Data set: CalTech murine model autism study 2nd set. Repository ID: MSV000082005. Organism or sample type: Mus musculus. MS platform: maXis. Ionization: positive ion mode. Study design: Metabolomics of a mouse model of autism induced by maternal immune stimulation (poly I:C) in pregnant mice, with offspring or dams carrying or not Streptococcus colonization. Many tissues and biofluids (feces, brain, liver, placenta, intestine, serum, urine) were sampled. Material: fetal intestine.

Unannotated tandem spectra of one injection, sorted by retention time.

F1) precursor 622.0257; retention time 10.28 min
87.042(56) | 117.090(112) | 157.118(43) | 164.955(47) | 166.956(63) | 175.098(56) | 175.134(49) | 212.919(72) | 233.188(52) | 239.866(52) | 243.942(51) | 245.940(61) | 250.911(47) | 262.193(47) | 290.911(67) | 291.223(51) | 329.958(74) | 331.957(56) | 415.963(67) | 477.979(72) | 529.080(43) | 539.997(123) | 558.009(137) | 582.612(61) | 607.528(63) | 612.128(45) | 619.375(127) | 622.033(1000)

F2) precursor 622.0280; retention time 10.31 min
77.060(35) | 182.980(31) | 184.064(32) | 212.921(49) | 232.996(41) | 311.963(41) | 391.329(31) | 393.911(44) | 393.971(34) | 396.975(42) | 411.993(32) | 412.743(37) | 413.966(39) | 433.228(32) | 455.982(45) | 457.763(34) | 531.105(31) | 540.034(75) | 545.392(40) | 554.677(41) | 558.009(44) | 600.892(46) | 618.416(47) | 618.568(36) | 619.375(102) | 619.439(36) | 620.351(37) | 622.027(1000)

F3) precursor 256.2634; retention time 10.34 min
115.967(210) | 133.976(123) | 161.135(87) | 174.893(114) | 195.862(105) | 210.923(173) | 217.078(100) | 234.901(187) | 235.899(87) | 239.106(119) | 251.911(584) | 252.872(169) | 252.941(164) | 256.267(1000)

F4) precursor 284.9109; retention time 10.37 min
99.090(480) | 116.972(460) | 140.113(420) | 194.877(380) | 211.884(840) | 215.876(220) | 220.870(340) | 233.901(920) | 242.287(1000) | 251.900(440) | 256.891(600) | 261.889(620) | 262.887(700) | 262.937(380) | 263.890(520) | 279.903(600) | 280.807(420) | 281.897(420) | 283.262(380)

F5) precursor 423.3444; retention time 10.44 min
86.094(107) | 109.100(81) | 140.981(85) | 162.992(75) | 169.000(81) | 174.988(98) | 183.004(101) | 184.074(169) | 199.002(75) | 219.034(137) | 254.968(117) | 259.988(88) | 268.862(85) | 273.088(85) | 299.145(88) | 324.164(85) | 338.176(137) | 343.177(75) | 359.230(101) | 363.211(234) | 369.206(78) | 374.205(78) | 384.953(107) | 390.766(94) | 397.198(117) | 409.287(98) | 421.178(121) | 423.343(1000)

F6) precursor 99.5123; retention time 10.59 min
88.002(504) | 97.010(1000) | 98.006(278)

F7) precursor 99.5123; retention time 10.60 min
74.936(204) | 79.017(146) | 88.008(363) | 93.003(178) | 97.010(1000)

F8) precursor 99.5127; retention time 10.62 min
88.505(149) | 90.505(100) | 97.010(1000) | 97.513(109) | 99.515(428)

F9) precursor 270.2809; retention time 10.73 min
137.047(56) | 150.095(27) | 162.054(51) | 249.881(63) | 270.283(1000)

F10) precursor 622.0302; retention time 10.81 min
162.969(36) | 171.009(31) | 172.967(39) | 214.139(41) | 241.154(29) | 243.939(32) | 247.935(30) | 277.867(32) | 286.937(33) | 291.219(38) | 301.358(30) | 362.306(30) | 363.759(31) | 398.968(37) | 412.010(31) | 455.983(28) | 458.017(31) | 475.996(41) | 477.999(48) | 486.841(30) | 491.045(31) | 540.018(80) | 598.966(28) | 604.603(33) | 619.359(125) | 619.853(29) | 620.361(54) | 622.026(1000)

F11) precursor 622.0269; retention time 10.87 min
118.093(56) | 127.993(48) | 185.949(41) | 196.060(50) | 196.923(52) | 226.978(56) | 244.840(52) | 270.935(52) | 272.000(43) | 285.907(61) | 309.956(73) | 310.012(43) | 331.946(56) | 351.968(58) | 393.174(52) | 435.979(50) | 447.409(43) | 454.910(47) | 455.978(63) | 496.001(43) | 540.008(91) | 541.814(65) | 558.031(48) | 563.643(45) | 609.196(47) | 618.363(48) | 619.374(169) | 622.027(1000)

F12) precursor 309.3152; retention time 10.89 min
85.098(112) | 95.086(146) | 97.094(141) | 137.135(78) | 170.873(73) | 172.094(127) | 184.058(117) | 203.129(117) | 204.899(107) | 218.866(93) | 238.919(63) | 240.264(156) | 247.166(117) | 261.922(98) | 267.124(73) | 270.275(219) | 276.872(68) | 290.825(93) | 296.981(78) | 309.312(1000)

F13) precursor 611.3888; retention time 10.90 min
80.946(24) | 87.042(86) | 126.054(27) | 153.090(50) | 203.132(27) | 234.127(28) | 243.083(26) | 282.294(45) | 295.168(31) | 295.211(37) | 399.233(27) | 418.217(20) | 448.679(33) | 466.668(44) | 475.290(33) | 476.293(26) | 505.849(20) | 579.794(27) | 588.389(31) | 608.722(24) | 608.861(53) | 608.910(194) | 609.345(27) | 609.406(129) | 609.876(27) | 611.386(1000)

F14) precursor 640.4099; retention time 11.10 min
87.042(55) | 162.905(29) | 171.012(29) | 211.065(33) | 283.116(43) | 296.260(33) | 342.310(27) | 349.250(39) | 445.290(29) | 515.328(27) | 519.789(34) | 574.790(31) | 575.760(29) | 591.388(43) | 600.989(30) | 611.347(43) | 617.402(36) | 617.438(42) | 637.375(31) | 637.808(31) | 637.927(295) | 638.443(85) | 640.411(1000)

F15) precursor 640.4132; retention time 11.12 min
81.028(28) | 87.043(76) | 139.075(18) | 140.067(26) | 193.066(36) | 198.086(20) | 200.117(27) | 229.075(21) | 229.149(53) | 261.171(19) | 262.936(23) | 287.192(30) | 325.054(19) | 437.760(17) | 473.000(21) | 504.766(19) | 541.432(26) | 565.882(23) | 598.002(27) | 612.216(22) | 624.262(19) | 637.934(227) | 638.438(192) | 640.409(1000)

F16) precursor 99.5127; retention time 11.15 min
88.004(507) | 97.010(1000) | 98.009(507)

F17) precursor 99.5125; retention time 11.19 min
88.004(181) | 97.010(1000) | 98.011(108)

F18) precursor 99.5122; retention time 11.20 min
88.007(521) | 89.003(581) | 97.010(1000)

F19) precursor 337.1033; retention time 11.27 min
85.099(193) | 114.091(91) | 153.125(108) | 156.138(119) | 158.005(250) | 163.147(159) | 188.997(97) | 214.816(182) | 218.868(80) | 254.277(136) | 273.841(119) | 295.059(136) | 296.327(142) | 298.906(159) | 321.303(324) | 329.268(142) | 335.225(114) | 335.307(108) | 337.105(1000)

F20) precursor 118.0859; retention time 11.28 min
94.946(19) | 118.086(1000)

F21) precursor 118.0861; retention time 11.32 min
76.933(35) | 118.085(1000)

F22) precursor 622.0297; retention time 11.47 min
104.107(53) | 177.142(39) | 228.969(39) | 244.165(70) | 245.936(83) | 247.935(39) | 248.914(40) | 265.950(46) | 269.939(40) | 274.068(47) | 291.934(42) | 303.093(50) | 309.951(40) | 313.943(44) | 352.958(50) | 415.973(36) | 457.971(59) | 475.993(36) | 477.266(43) | 477.978(47) | 539.987(62) | 545.386(49) | 549.342(46) | 551.505(47) | 553.249(36) | 616.334(44) | 619.378(148) | 622.028(1000)

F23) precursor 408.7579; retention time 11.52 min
86.099(265) | 104.108(217) | 156.978(271) | 159.997(187) | 171.022(175) | 181.028(295) | 184.073(1000) | 185.018(205) | 188.032(187) | 189.009(458) | 214.750(247) | 239.061(193) | 255.011(205) | 264.263(367) | 303.327(205) | 331.215(283) | 339.178(247) | 349.206(193) | 354.195(476) | 357.193(632) | 358.208(301) | 359.200(253) | 364.199(199) | 386.759(217) | 398.346(283) | 399.349(349) | 406.187(187) | 406.332(645)

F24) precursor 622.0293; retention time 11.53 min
81.028(60) | 99.082(55) | 101.094(48) | 115.074(110) | 117.088(93) | 184.075(37) | 264.273(43) | 274.927(55) | 289.942(50) | 290.921(48) | 331.953(43) | 332.960(37) | 354.892(52) | 354.939(39) | 366.683(71) | 475.340(48) | 533.517(39) | 540.005(237) | 568.218(44) | 573.339(43) | 575.325(44) | 599.006(37) | 619.309(39) | 619.368(249) | 619.453(39) | 620.362(50) | 620.503(64) | 622.024(1000)

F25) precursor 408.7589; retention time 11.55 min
85.102(231) | 126.004(215) | 162.945(254) | 167.040(292) | 172.032(215) | 174.965(269) | 174.985(385) | 184.075(969) | 185.012(346) | 188.052(215) | 189.004(554) | 199.025(331) | 206.010(269) | 231.032(392) | 235.099(238) | 264.271(554) | 281.104(315) | 333.664(261) | 339.185(1000) | 351.186(231) | 354.196(785) | 357.195(954) | 358.195(308) | 359.192(308) | 360.324(285) | 367.200(346) | 399.439(246) | 407.256(331)

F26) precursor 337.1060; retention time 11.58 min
95.087(117) | 99.118(92) | 141.025(79) | 199.895(117) | 203.020(75) | 233.151(105) | 297.090(84) | 297.303(75) | 301.216(96) | 319.252(125) | 319.302(63) | 335.217(79) | 337.107(1000)

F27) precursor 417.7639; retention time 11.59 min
92.970(358) | 131.005(388) | 142.981(328) | 145.049(478) | 152.149(328) | 155.015(328) | 169.005(403) | 174.992(299) | 187.053(492) | 189.036(463) | 195.068(388) | 213.023(448) | 231.050(343) | 240.060(313) | 260.038(463) | 312.116(492) | 333.175(522) | 337.178(358) | 339.181(313) | 339.220(791) | 351.169(328) | 367.201(1000) | 393.457(328) | 400.266(567) | 404.749(463) | 405.754(373) | 409.245(388) | 416.232(552)

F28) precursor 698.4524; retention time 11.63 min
87.044(82) | 184.077(44) | 229.146(76) | 258.163(17) | 261.177(19) | 287.200(22) | 288.689(17) | 313.266(17) | 316.207(19) | 337.231(18) | 487.322(18) | 675.451(51) | 675.951(24) | 676.969(22) | 690.653(17) | 695.898(19) | 695.975(230) | 696.477(183) | 698.453(1000)

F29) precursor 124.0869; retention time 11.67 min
115.960(91) | 124.088(1000)

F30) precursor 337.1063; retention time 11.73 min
88.077(140) | 134.017(183) | 135.004(104) | 152.105(226) | 174.972(171) | 181.052(165) | 188.996(134) | 196.092(195) | 200.197(171) | 207.038(122) | 218.865(171) | 256.834(171) | 291.151(128) | 298.980(122) | 308.912(122) | 319.274(274) | 335.362(183) | 337.104(1000)

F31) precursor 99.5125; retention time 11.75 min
76.238(73) | 88.004(130) | 97.009(275) | 98.006(111) | 99.513(1000)

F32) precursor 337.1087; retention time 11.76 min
122.103(521) | 123.116(750) | 143.001(1000) | 164.082(333) | 176.983(500) | 188.991(479) | 195.075(521) | 249.256(583) | 277.278(417) | 308.896(417) | 317.212(333) | 321.316(937) | 335.203(333)

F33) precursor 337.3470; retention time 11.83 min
78.939(36) | 81.067(55) | 83.089(53) | 85.099(61) | 95.085(91) | 97.103(44) | 109.101(91) | 111.117(42) | 141.168(97) | 157.018(61) | 183.112(27) | 210.059(38) | 227.945(59) | 267.272(78) | 297.103(51) | 298.312(46) | 317.212(46) | 337.344(1000)

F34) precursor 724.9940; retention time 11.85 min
87.044(354) | 88.047(64) | 101.099(79) | 184.074(146) | 185.078(86) | 195.095(59) | 203.127(82) | 229.141(59) | 233.178(81) | 238.149(59) | 285.169(54) | 287.689(86) | 299.162(82) | 650.078(57) | 675.955(92) | 704.974(153) | 719.482(52) | 720.541(55) | 721.593(72) | 721.636(55) | 722.521(96) | 722.881(59) | 723.025(134) | 723.430(55) | 724.996(1000)

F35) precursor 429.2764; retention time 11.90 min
86.097(230) | 125.002(206) | 130.999(328) | 140.983(167) | 159.011(177) | 163.012(177) | 169.018(196) | 174.991(211) | 184.076(431) | 189.006(510) | 191.002(294) | 191.025(265) | 199.004(196) | 203.020(177) | 224.097(196) | 233.923(191) | 258.002(245) | 329.158(221) | 333.188(181) | 339.181(397) | 342.182(177) | 357.196(1000) | 358.200(353) | 359.199(260) | 407.769(172) | 408.759(235) | 419.248(230) | 427.300(755)

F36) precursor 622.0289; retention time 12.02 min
195.935(48) | 200.123(74) | 201.119(61) | 204.973(52) | 205.983(58) | 216.933(47) | 229.142(63) | 229.984(60) | 233.955(35) | 264.918(48) | 269.949(47) | 287.948(93) | 290.927(39) | 330.945(43) | 342.975(39) | 435.982(35) | 459.248(35) | 498.004(35) | 506.364(119) | 539.984(48) | 558.448(37) | 575.367(43) | 576.082(39) | 602.027(37) | 618.335(37) | 619.362(251) | 620.365(65) | 622.025(1000)

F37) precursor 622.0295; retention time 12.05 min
121.100(69) | 125.991(32) | 239.962(31) | 243.944(38) | 245.934(31) | 248.917(28) | 253.971(32) | 258.048(32) | 285.950(45) | 329.967(42) | 330.969(32) | 331.955(28) | 333.947(32) | 400.274(77) | 477.987(64) | 515.299(28) | 521.291(28) | 527.819(45) | 540.011(53) | 558.003(45) | 559.037(66) | 560.590(38) | 613.973(32) | 618.407(28) | 619.367(262) | 619.641(35) | 620.367(50) | 622.025(1000)

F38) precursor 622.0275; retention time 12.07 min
194.969(39) | 205.982(56) | 228.973(51) | 241.044(35) | 244.929(46) | 246.921(46) | 247.931(60) | 254.929(49) | 289.948(44) | 347.969(40) | 350.029(40) | 352.940(42) | 368.166(40) | 372.838(53) | 476.002(72) | 477.990(55) | 539.953(42) | 539.994(141) | 558.006(77) | 559.024(70) | 573.363(37) | 574.378(40) | 596.012(46) | 619.307(69) | 619.363(243) | 620.016(37) | 620.362(62) | 622.027(1000)

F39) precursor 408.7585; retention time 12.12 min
85.101(172) | 125.000(427) | 178.985(178) | 181.050(172) | 184.072(987) | 185.081(178) | 189.005(573) | 213.060(248) | 255.004(204) | 261.105(229) | 261.812(223) | 264.268(1000) | 293.164(274) | 332.047(178) | 335.750(242) | 336.197(223) | 339.181(236) | 339.212(185) | 354.197(280) | 357.189(382) | 358.190(185) | 359.192(497) | 367.178(357) | 398.347(567) | 399.858(198) | 406.208(248) | 406.332(427) | 407.187(178)

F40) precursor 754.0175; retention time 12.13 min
87.045(90) | 125.002(66) | 146.982(41) | 184.074(1000) | 573.498(46) | 754.014(115)

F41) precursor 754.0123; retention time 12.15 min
87.044(38) | 125.001(97) | 146.980(49) | 184.074(1000) | 573.488(31) | 733.490(31) | 754.015(114)

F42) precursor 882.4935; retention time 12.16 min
184.075(137) | 203.105(49) | 268.002(57) | 283.022(145) | 283.993(77) | 303.986(65) | 305.981(1000) | 306.990(179) | 341.307(60) | 427.054(51) | 432.426(69) | 482.238(51) | 504.337(128) | 514.238(57) | 567.412(55) | 603.542(69) | 625.519(60) | 627.481(60) | 627.537(262) | 628.533(153) | 642.771(52) | 796.613(52) | 878.603(71) | 879.529(65) | 879.580(76) | 880.498(100) | 880.590(109) | 882.495(656)

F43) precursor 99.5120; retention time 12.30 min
88.002(353) | 88.054(201) | 97.010(1000)

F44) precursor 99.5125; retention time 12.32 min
93.387(225) | 97.011(1000) | 97.176(80) | 98.007(134) | 99.510(396)

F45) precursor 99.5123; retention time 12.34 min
97.009(654) | 99.513(1000)

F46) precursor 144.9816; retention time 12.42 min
116.949(95) | 117.955(83) | 117.980(148) | 118.969(56) | 119.967(68) | 121.966(1000) | 123.957(109) | 134.975(124) | 135.970(115) | 144.982(935)

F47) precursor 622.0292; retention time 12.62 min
87.044(61) | 114.083(43) | 115.077(53) | 133.970(48) | 241.104(75) | 245.935(71) | 247.092(48) | 247.942(43) | 252.937(45) | 274.939(63) | 287.955(91) | 308.938(66) | 329.960(48) | 331.922(46) | 341.314(45) | 350.274(45) | 353.898(58) | 539.991(111) | 542.020(46) | 558.027(58) | 573.361(148) | 578.571(45) | 604.618(68) | 618.583(90) | 619.362(444) | 619.489(66) | 620.366(305) | 622.031(1000)

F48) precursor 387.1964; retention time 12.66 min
82.944(52) | 109.100(40) | 139.056(60) | 140.010(47) | 149.126(50) | 178.936(45) | 184.895(67) | 242.936(45) | 269.864(60) | 279.104(87) | 288.957(77) | 324.335(74) | 337.060(40) | 339.353(47) | 340.347(47) | 342.777(77) | 345.181(45) | 349.270(72) | 353.817(74) | 385.135(40) | 385.217(107) | 385.256(228) | 385.298(97) | 387.199(1000)

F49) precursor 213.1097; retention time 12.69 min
104.029(130) | 130.085(206) | 167.045(70) | 170.193(70) | 171.209(96) | 213.111(1000)

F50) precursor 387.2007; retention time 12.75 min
80.946(136) | 117.982(53) | 144.993(70) | 163.967(144) | 181.013(78) | 212.018(70) | 283.121(78) | 295.201(140) | 339.344(263) | 341.190(66) | 341.352(95) | 343.208(107) | 367.127(86) | 385.082(70) | 385.263(593) | 385.368(165) | 387.200(1000)

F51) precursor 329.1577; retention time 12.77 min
117.957(72) | 154.078(87) | 162.913(80) | 194.871(141) | 212.879(159) | 213.876(94) | 215.868(101) | 222.863(69) | 240.880(130) | 247.035(109) | 253.906(94) | 260.876(76) | 262.889(130) | 263.891(301) | 265.890(69) | 270.956(69) | 271.915(112) | 281.910(177) | 283.894(76) | 284.813(80) | 286.308(257) | 286.907(87) | 293.214(72) | 304.987(65) | 310.308(105) | 327.241(72) | 327.329(69) | 329.157(1000)
